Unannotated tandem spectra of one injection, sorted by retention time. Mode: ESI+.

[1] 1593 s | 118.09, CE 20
118.09 999

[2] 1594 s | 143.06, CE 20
83.03 999

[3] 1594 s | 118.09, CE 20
118.09 999

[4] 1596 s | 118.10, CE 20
118.09 999

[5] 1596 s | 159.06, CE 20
98.98 999

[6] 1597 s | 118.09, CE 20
118.09 999

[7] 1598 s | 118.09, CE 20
118.09 999

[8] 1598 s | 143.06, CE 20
83.03 999

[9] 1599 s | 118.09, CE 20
118.09 999

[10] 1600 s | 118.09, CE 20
118.09 999

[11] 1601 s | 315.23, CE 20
315.24 999

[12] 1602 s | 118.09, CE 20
118.09 999

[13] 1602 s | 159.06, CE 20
98.98 999

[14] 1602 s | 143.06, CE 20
83.03 999

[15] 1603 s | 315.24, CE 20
315.24 999

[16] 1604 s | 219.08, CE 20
98.98 999
116.99 594

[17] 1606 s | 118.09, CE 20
118.09 999

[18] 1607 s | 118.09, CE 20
118.09 999

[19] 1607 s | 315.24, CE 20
315.24 999

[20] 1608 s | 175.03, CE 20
118.09 999

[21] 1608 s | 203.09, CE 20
101.01 762
119.02 999

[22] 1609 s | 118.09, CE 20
118.09 999

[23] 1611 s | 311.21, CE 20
311.21 999

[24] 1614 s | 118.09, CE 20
118.09 999

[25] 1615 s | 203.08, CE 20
101.01 739
119.02 999

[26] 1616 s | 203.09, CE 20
101.01 999
119.02 958

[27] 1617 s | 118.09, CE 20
118.09 999

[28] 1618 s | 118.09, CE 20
118.09 999

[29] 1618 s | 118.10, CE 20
118.09 999

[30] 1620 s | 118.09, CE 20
118.09 999

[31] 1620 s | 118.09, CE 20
118.09 999

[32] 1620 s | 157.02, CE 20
98.98 999

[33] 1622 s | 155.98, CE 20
98.98 999

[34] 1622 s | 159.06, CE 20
98.98 999

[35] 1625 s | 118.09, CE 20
118.09 999

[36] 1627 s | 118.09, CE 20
118.09 999

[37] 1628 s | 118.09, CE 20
118.09 999

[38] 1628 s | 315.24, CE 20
315.24 999

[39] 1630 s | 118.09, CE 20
118.09 999

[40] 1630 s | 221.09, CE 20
98.98 999

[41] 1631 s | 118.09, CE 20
118.09 999

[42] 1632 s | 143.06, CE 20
83.03 999

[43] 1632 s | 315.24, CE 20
315.24 999

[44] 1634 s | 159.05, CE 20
98.98 999

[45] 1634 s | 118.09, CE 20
118.09 999

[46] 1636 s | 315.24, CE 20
315.24 999

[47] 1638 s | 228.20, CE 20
95.09 999

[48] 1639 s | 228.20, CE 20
67.06 414
95.09 999
109.11 416

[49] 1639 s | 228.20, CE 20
81.07 496
95.09 999
109.11 619
175.16 466

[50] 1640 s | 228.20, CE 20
67.06 753
81.07 586
95.09 999
109.11 809

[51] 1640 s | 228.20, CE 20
67.06 484
95.09 999
109.10 495

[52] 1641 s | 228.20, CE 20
95.09 999
109.11 667

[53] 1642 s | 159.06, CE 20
98.98 999

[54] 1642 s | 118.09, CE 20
118.09 999

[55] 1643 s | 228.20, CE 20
67.06 615
81.07 436
95.09 999
109.11 664

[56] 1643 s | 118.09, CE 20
118.09 999

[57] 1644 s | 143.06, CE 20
83.03 999

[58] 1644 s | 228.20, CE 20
67.06 357
81.07 524
83.09 292
95.09 999
97.11 352
109.11 762

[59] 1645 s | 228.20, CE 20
67.06 391
81.07 407
95.09 999
109.11 509

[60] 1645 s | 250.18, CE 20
250.18 999

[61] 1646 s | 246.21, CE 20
246.21 999

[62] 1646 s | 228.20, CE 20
67.06 361
69.07 228
81.07 476
83.09 373
95.09 999
97.10 219
109.11 868

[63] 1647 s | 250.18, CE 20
250.18 999

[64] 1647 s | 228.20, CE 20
67.06 360
69.07 231
79.06 166
81.07 433
83.09 321
95.09 999
97.11 168
109.11 500
119.09 187
175.15 172

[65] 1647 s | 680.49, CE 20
663.46 999
664.47 472
665.48 168

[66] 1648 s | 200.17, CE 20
95.09 601
101.01 670
119.02 999

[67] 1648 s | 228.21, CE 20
67.06 268
69.07 212
81.07 432
83.09 302
95.09 999
97.11 177
109.11 499
175.15 263

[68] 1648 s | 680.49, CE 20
607.40 261
663.47 999
664.47 486

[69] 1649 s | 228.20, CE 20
67.06 488
69.07 217
81.07 381
83.09 328
95.09 999
97.11 181
109.11 455
175.15 204

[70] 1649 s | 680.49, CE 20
607.40 217
663.46 999
664.47 529

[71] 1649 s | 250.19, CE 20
250.18 999

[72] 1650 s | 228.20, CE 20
67.06 363
69.07 277
81.07 316
83.09 400
95.09 999
97.11 229
109.11 380
111.08 120
175.15 236
193.16 120

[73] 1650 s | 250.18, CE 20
250.18 999

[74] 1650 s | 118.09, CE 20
118.09 999

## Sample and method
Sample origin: Homo sapiens
Mass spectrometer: Bruker Impact II QqTOF
Preparation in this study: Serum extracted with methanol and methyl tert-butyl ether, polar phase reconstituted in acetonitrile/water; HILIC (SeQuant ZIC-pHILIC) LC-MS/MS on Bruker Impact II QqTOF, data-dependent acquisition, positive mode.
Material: serum
Method: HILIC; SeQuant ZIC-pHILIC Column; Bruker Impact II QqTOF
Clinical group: compensated NAFLD-related cirrhosis
Sample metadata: chromatography: HILIC; SeQuant ZIC-pHILIC Column
Project: Cirrhosis-related metabolomics study
Accession: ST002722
